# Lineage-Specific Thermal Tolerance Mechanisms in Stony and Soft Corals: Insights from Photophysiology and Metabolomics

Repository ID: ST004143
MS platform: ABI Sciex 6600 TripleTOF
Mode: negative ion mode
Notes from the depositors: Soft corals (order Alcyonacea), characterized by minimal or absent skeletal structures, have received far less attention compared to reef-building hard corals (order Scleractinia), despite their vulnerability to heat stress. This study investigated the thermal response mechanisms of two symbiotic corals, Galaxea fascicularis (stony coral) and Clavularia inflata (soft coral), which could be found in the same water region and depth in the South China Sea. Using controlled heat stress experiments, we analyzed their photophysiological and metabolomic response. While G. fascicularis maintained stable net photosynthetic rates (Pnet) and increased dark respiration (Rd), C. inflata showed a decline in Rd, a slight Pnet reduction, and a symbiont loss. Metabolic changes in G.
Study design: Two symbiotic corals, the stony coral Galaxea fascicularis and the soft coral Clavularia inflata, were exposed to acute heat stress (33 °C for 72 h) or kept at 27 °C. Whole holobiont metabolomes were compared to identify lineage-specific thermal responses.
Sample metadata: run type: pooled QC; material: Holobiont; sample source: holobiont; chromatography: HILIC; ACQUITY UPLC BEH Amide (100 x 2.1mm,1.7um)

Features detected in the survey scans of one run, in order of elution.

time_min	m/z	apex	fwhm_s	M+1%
4.00	239.071	2.9e6	4	-
4.00	80.965	2.4e6	4	-
4.00	279.003	2.3e6	4	-
4.00	294.981	1.8e6	4	-
4.00	232.042	1.3e6	5	-
4.00	197.013	1.1e6	4	-
4.00	259.061	1.0e6	4	-
4.00	436.992	9.1e5	5	-
4.00	356.980	8.8e5	3	-
4.00	353.139	7.8e5	3	-
4.01	99.020	1.2e7	18	-
4.01	90.010	4.2e6	22	-
4.02	91.030	1.4e7	11	-
4.02	156.067	1.2e6	8	-
4.03	122.976	1.1e6	69	-
4.05	79.030	9.2e6	18	-
4.08	151.051	1.2e6	9	-
4.08	413.105	1.1e6	3	-
4.09	386.086	1.1e6	4	-
4.09	243.062	6.5e5	5	-
4.10	197.808	4.2e6	3	-
4.10	195.811	3.1e6	3	-
4.10	199.805	2.1e6	3	-
4.10	201.030	1.0e6	10	-
4.12	486.250	1.0e6	3	-
4.12	181.033	9.5e5	4	-
4.14	112.015	3.3e6	5	-
4.14	183.016	1.4e6	5	-
4.15	311.074	8.8e5	5	25
4.16	169.062	2.7e6	6	11
4.19	224.033	6.2e6	3	8
4.19	134.895	1.9e6	4	-
4.19	80.917	1.1e6	3	-
4.19	78.919	9.3e5	3	-
4.19	136.892	7.1e5	6	-
4.22	166.995	1.1e6	37	-
4.22	217.046	6.7e5	3	-
4.26	167.013	1.4e6	5	-
4.26	124.004	9.9e5	4	-
4.27	94.030	2.1e6	11	-
4.29	227.006	3.9e6	3	-
4.29	333.050	2.2e6	3	-
4.29	140.010	1.3e6	3	-
4.30	226.072	1.1e7	3	10
4.30	224.033	9.0e6	2	-
4.30	98.025	6.5e6	17	5
4.30	197.808	4.3e6	6	-
4.30	134.895	4.0e6	3	-
4.30	120.009	3.4e6	3	-
4.30	226.030	3.1e6	2	-
4.30	212.057	3.1e6	3	-
4.30	166.051	1.9e6	3	-
4.30	240.088	1.4e6	3	-
4.30	308.089	1.3e6	5	-
4.30	136.892	1.3e6	4	-
4.30	80.917	1.2e6	3	-
4.30	191.046	9.8e5	3	-
4.30	78.919	9.6e5	3	-
4.30	177.030	7.8e5	5	-
4.30	213.077	7.8e5	3	-
4.30	258.056	7.5e5	3	-
4.30	154.051	7.1e5	5	-
4.31	194.906	2.3e6	13	-
4.31	256.059	1.6e6	3	-
4.31	240.028	1.0e6	3	-
4.32	99.020	1.1e7	11	-
4.34	124.004	1.1e6	8	-
4.35	151.015	2.8e6	6	-
4.35	294.930	1.3e6	4	-
4.35	168.015	9.3e5	97	-
4.36	107.025	2.8e6	20	-
4.37	90.010	3.3e6	7	-
4.41	333.050	1.4e7	4	12
4.41	116.929	4.7e6	4	-
4.41	168.033	2.0e6	4	-
4.41	164.072	7.2e5	12	-
4.42	226.072	9.4e6	3	-
4.42	224.033	6.0e6	3	7
4.42	89.014	3.5e6	4	-
4.42	486.250	3.3e6	3	-
4.42	166.015	1.5e6	3	-
4.42	303.233	1.4e6	5	-
4.42	192.959	1.2e6	7	-
4.42	191.046	1.0e6	3	-
4.42	470.255	7.0e5	3	-
4.43	152.996	1.2e6	5	-
4.46	91.030	1.2e7	6	-
4.46	156.067	8.3e5	6	-
4.47	89.014	3.3e6	3	-
4.48	216.998	1.1e6	8	-
4.48	441.018	9.3e5	28	-
4.50	89.024	1.3e6	25	-
4.50	218.103	7.2e5	7	-
4.51	91.030	1.2e7	17	-
4.51	79.030	6.9e6	9	-
4.51	90.010	3.6e6	13	-
4.51	130.087	1.2e6	19	-
4.51	85.008	7.9e5	16	-
4.52	110.036	4.9e6	5	-
4.52	175.025	1.5e6	5	-
4.52	169.062	1.4e6	5	-
4.52	142.051	1.1e6	16	-
4.52	184.073	9.0e5	7	-
4.52	97.029	8.5e5	7	-
4.52	157.062	8.0e5	7	-
4.52	202.108	7.5e5	3	-
4.52	682.977	6.2e5	24	-
4.53	99.020	1.2e7	5	-
4.53	223.028	1.3e6	3	-
4.53	300.049	9.8e5	3	-
4.53	183.042	7.5e5	138	-
4.54	112.015	3.8e6	22	-
4.55	239.129	6.5e5	3	-
4.56	197.808	6.7e6	5	-
4.56	195.811	5.4e6	4	-
4.56	181.048	4.8e6	4	-
4.56	222.052	4.6e6	3	10
4.56	199.805	3.4e6	4	-
4.56	138.042	2.8e6	4	-
4.56	260.023	2.5e6	5	12
4.56	162.839	1.6e6	4	-
4.56	160.842	1.5e6	6	-
4.56	517.004	1.4e6	24	-
4.56	164.021	6.4e5	3	-
4.57	139.026	6.7e6	6	4
4.57	186.008	2.6e6	31	-
4.57	501.026	1.9e6	24	41
4.57	96.020	1.7e6	10	-
4.57	282.005	1.1e6	5	-
4.57	301.027	9.9e5	49	-
4.57	379.004	7.5e5	15	-
4.57	203.983	6.9e5	30	-
4.57	144.067	6.4e5	5	-
4.58	290.034	1.3e6	4	-
4.58	326.022	1.2e6	28	31
4.60	343.037	6.5e6	26	33
4.60	361.011	1.4e6	25	-
4.60	485.049	7.0e5	23	51
4.61	141.017	5.9e6	107	-
4.61	374.992	5.1e6	22	11
4.61	185.010	2.2e6	32	17
4.61	341.999	1.2e6	31	25
4.61	199.988	1.1e6	30	-
4.61	157.036	8.3e5	27	-
4.62	99.020	1.2e7	4	-
4.62	110.036	5.3e6	10	-
4.62	197.808	4.5e6	13	-
4.62	195.811	3.4e6	13	-
4.62	174.992	2.8e6	31	-
4.62	175.061	2.5e6	3	-
4.62	253.060	2.1e6	4	-
4.62	226.049	1.6e6	4	-
4.62	222.135	8.6e5	5	-
4.63	112.015	3.9e6	5	-
4.63	203.030	1.8e6	27	-
4.63	256.059	1.6e6	5	-
4.63	220.996	1.6e6	32	-
4.63	299.006	1.1e6	30	-
4.64	359.014	1.0e7	26	22
4.64	159.015	6.9e5	28	-
4.65	345.034	1.7e6	26	-
4.65	283.130	1.1e6	3	-
4.65	188.005	8.4e5	28	-
4.66	259.013	1.3e7	5	7
4.66	218.103	7.7e5	4	-
4.68	79.030	6.8e6	7	-
4.68	112.015	3.6e6	5	-
4.69	82.041	5.8e6	54	-
4.71	116.928	4.2e6	6	-
4.72	283.029	1.5e6	34	-
4.73	315.039	2.3e6	5	14
4.74	89.014	5.0e6	24	-
4.74	80.917	9.4e5	3	-
4.75	227.006	1.8e6	7	-
4.76	140.010	7.4e5	7	-
4.77	194.906	2.8e6	7	-
4.77	241.083	1.1e6	5	-
4.79	91.030	1.1e7	7	-
4.80	199.805	1.8e6	16	-
4.82	99.020	1.0e7	7	-
4.82	79.030	6.0e6	9	-
4.82	185.022	2.5e6	4	-
4.82	210.026	8.1e5	3	-
4.82	372.087	7.1e5	3	-
4.83	87.020	4.2e6	13	-
4.83	152.996	8.9e5	4	-
4.84	106.041	8.6e6	9	-
4.84	146.046	3.0e6	3	-
4.84	162.041	2.4e6	3	-
4.84	79.957	1.5e6	4	-
4.84	175.025	1.3e6	19	-
4.85	144.067	1.0e7	5	8
4.85	229.003	2.1e6	9	-
4.85	173.057	1.4e6	5	-
4.85	99.009	1.1e6	14	-
4.86	158.046	4.7e6	13	6
4.86	206.049	2.8e6	3	12
4.86	312.094	1.1e6	7	-
4.87	129.019	6.8e6	7	6
4.87	87.020	4.5e6	3	-
